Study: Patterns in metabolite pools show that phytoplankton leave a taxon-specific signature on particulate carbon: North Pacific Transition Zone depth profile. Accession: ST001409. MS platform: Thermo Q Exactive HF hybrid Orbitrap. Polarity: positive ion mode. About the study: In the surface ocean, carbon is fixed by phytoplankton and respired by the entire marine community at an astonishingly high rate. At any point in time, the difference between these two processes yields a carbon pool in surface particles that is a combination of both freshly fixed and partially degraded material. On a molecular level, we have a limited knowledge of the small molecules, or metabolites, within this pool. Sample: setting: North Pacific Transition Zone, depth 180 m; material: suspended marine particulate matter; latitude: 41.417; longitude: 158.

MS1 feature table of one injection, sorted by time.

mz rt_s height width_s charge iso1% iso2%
103.087 700 1.3e5 49 - - -
400.222 700 3.8e4 8 - - -
416.987 700 3.6e4 20 - - -
169.097 700 3.6e4 128 - - -
186.107 700 3.3e4 10 - - -
153.066 700 2.8e4 190 - - -
576.193 700 2.7e4 10 - - -
142.123 700 2.6e4 37 - - -
704.150 700 2.5e4 6 - - -
162.113 700 2.5e4 32 - - -
393.120 700 1.5e5 10 - - -
365.106 700 1.5e5 12 - - -
213.094 700 1.4e5 10 - - -
102.046 700 1.1e5 9 - - -
360.150 700 1.1e5 9 - - -
337.153 700 1.0e5 9 - - -
89.042 700 8.9e4 12 - - -
731.302 700 8.7e4 8 - - -
165.008 700 8.6e4 27 - - -
151.070 700 8.3e4 10 - - -
374.195 700 8.0e4 8 - - -
587.228 700 8.0e4 11 - - -
300.192 700 7.4e4 30 - - -
126.078 700 5.8e4 170 - - -
489.043 700 4.9e4 11 - - -
789.261 700 4.8e4 7 - - -
246.134 700 4.8e4 48 - - -
495.060 700 4.1e4 7 - - -
336.326 700 3.9e4 35 - - -
627.304 700 3.8e4 11 - - -
150.066 700 3.4e4 80 - - -
370.234 700 3.3e4 102 - - -
133.105 700 3.3e4 115 - - -
301.132 700 3.2e4 8 - - -
730.298 700 3.2e4 5 - - -
120.056 700 2.9e4 11 - - -
370.184 700 2.9e4 5 - - -
224.095 700 2.7e4 4 - - -
210.113 700 2.7e4 111 - - -
399.394 700 2.6e4 6 - - -
218.103 700 2.5e4 30 - - -
380.174 700 2.5e4 29 - - -
444.271 702 1.5e5 36 - - -
437.101 702 9.6e4 13 - - -
646.193 702 9.2e4 12 - - -
225.207 702 8.1e4 214 - - -
487.046 702 6.2e4 13 - - -
64.065 702 5.9e4 37 - - -
275.143 702 5.5e4 43 - - -
355.164 702 5.2e4 9 - - -
493.063 702 4.9e4 13 - - -
282.118 702 4.9e4 7 - - -
434.101 702 4.4e4 13 - - -
640.175 702 4.2e4 13 - - -
170.118 702 4.1e4 214 - - -
399.128 702 3.7e4 8 - - -
336.181 702 3.4e4 89 - - -
192.138 702 3.1e4 41 - - -
223.096 702 2.9e4 60 - - -
648.189 702 2.9e4 11 - - -
270.279 702 2.9e4 50 - - -
98.097 702 2.6e4 14 - - -
226.108 702 2.6e4 19 - - -
182.060 702 2.6e4 23 - - -
482.091 702 2.6e4 7 - - -
172.116 702 1.3e5 212 - - -
379.150 702 7.8e4 13 - - -
151.087 702 6.5e4 195 - - -
429.088 702 4.2e4 11 - - -
172.181 702 4.2e4 30 - - -
244.118 702 3.8e4 60 - - -
250.129 702 3.6e4 11 - - -
215.103 702 3.4e4 54 - - -
234.134 702 3.0e4 80 - - -
227.526 702 2.9e4 19 - - -
161.092 702 2.8e4 54 - - -
146.118 702 2.5e4 41 - - -
285.030 703 1.0e5 48 - - -
313.045 703 7.0e4 37 - - -
191.093 703 3.9e4 141 - - -
148.039 703 3.1e4 112 - - -
236.916 703 2.9e4 6 - - -
195.113 703 2.8e4 20 - - -
242.223 703 2.8e4 23 - - -
183.102 704 2.7e4 33 - - -
256.166 705 2.6e4 70 - - -
164.118 705 2.5e4 35 - - -
313.143 706 5.0e4 208 - - -
259.031 706 4.0e4 8 - - -
334.023 706 2.5e4 15 - - -
133.061 707 1.5e5 9 - - -
155.043 707 4.4e4 7 - - -
126.055 707 3.5e4 114 - - -
211.097 707 3.2e4 93 - - -
236.966 707 2.5e4 12 - - -
170.129 707 2.5e4 10 - - -
177.025 708 5.7e4 8 - - -
243.149 708 3.1e4 53 - - -
251.901 708 2.8e4 10 - - -
159.044 708 2.7e4 18 - - -
105.045 708 2.7e4 26 - - -
201.124 709 4.2e4 10 - - -
193.109 709 3.9e4 129 - - -
179.074 709 3.5e4 6 - - -
505.121 709 3.5e4 26 - - -
209.987 709 3.3e4 28 - - -
179.056 710 3.1e4 29 - - -
561.082 710 2.5e4 21 - - -
196.865 710 2.5e4 24 - - -
503.124 711 7.2e4 31 - - -
212.986 711 2.4e4 6 - - -
140.904 712 3.1e4 21 - - -
193.144 712 2.9e4 15 - - -
150.113 712 2.9e4 57 - - -
243.207 712 2.7e4 26 - - -
220.888 712 2.7e4 19 - - -
158.097 712 2.7e4 20 - - -
308.010 712 2.7e4 19 - - -
87.045 713 5.2e4 13 - - -
409.950 713 4.0e4 18 - - -
158.981 713 3.0e4 52 - - -
86.061 714 1.3e5 100 - - -
349.994 714 1.1e5 27 - - -
351.991 714 8.0e4 26 - - -
407.953 714 4.8e4 19 - - -
337.983 714 3.1e4 28 - - -
180.102 714 3.0e4 118 - - -
173.916 714 2.8e4 8 - - -
403.933 714 2.8e4 10 - - -
85.077 714 2.6e4 18 - - -
116.002 714 2.4e4 7 - - -
233.872 714 4.2e4 26 - - -
190.098 714 3.7e4 67 - - -
345.974 714 3.6e4 27 - - -
198.862 714 2.9e4 19 - - -
142.123 714 2.5e4 88 - - -
161.009 714 2.4e4 12 - - -
236.073 715 1.1e5 124 - - -
214.943 715 7.5e4 46 - - -
308.001 715 6.4e4 30 - - -
138.907 715 4.1e4 44 - - -
96.922 715 3.6e4 47 - - -
167.082 715 3.5e4 213 - - -
424.186 715 3.4e4 29 - - -
256.059 715 2.7e4 20 - - -
461.892 715 2.5e4 11 - - -
140.959 716 2.8e4 18 - - -
164.930 716 2.6e4 11 - - -
88.096 717 2.5e4 4 - - -
124.076 718 4.4e4 185 - - -
231.875 718 3.9e4 23 - - -
309.998 718 3.1e4 21 - - -
175.108 718 2.4e4 9 - - -
130.123 719 4.5e4 66 - - -
142.948 720 2.5e4 23 - - -
145.061 721 1.2e5 10 - - -
339.621 721 5.4e4 27 - - -
216.940 721 5.3e4 45 - - -
150.014 723 6.9e4 10 - - -
241.155 724 1.0e5 195 - - -
311.124 724 4.2e4 8 - - -
398.041 724 3.9e4 7 - - -
162.929 724 3.3e4 22 - - -
266.124 724 2.9e4 12 - - -
144.928 724 2.7e4 18 - - -
483.053 724 2.5e4 4 - - -
192.024 725 1.4e5 7 - - -
166.063 725 1.2e5 9 - - -
403.112 725 9.6e4 6 - - -
359.148 725 8.8e4 8 - - -
214.006 725 7.7e4 7 - - -
249.983 725 5.2e4 7 - - -
124.898 725 4.8e4 31 - - -
249.016 725 4.2e4 5 - - -
227.034 725 4.0e4 7 - - -
664.117 725 3.9e4 8 - - -
284.993 725 3.3e4 4 - - -
170.042 725 3.3e4 4 - - -
271.965 725 3.1e4 7 - - -
196.108 725 2.7e4 42 - - -
107.050 725 2.4e4 85 - - -
126.895 726 4.0e4 46 - - -
268.060 726 3.2e4 6 - - -
156.042 726 3.1e4 9 - - -
587.750 726 2.8e4 8 - - -
163.087 726 2.6e4 77 - - -
170.129 726 2.5e4 10 - - -
196.040 727 4.7e4 8 - - -
128.093 727 3.2e4 89 - - -
157.170 728 5.5e4 50 - - -
120.003 728 3.9e4 8 - - -
130.134 728 6.9e4 61 - - -
326.020 728 4.0e4 8 - - -
181.097 728 3.3e4 100 - - -
261.895 728 2.7e4 6 - - -
162.076 729 4.9e4 10 - - -
431.956 730 3.3e4 7 - - -
220.868 732 4.8e4 10 - - -
216.063 732 3.2e4 8 - - -
283.282 733 6.4e4 128 - - -
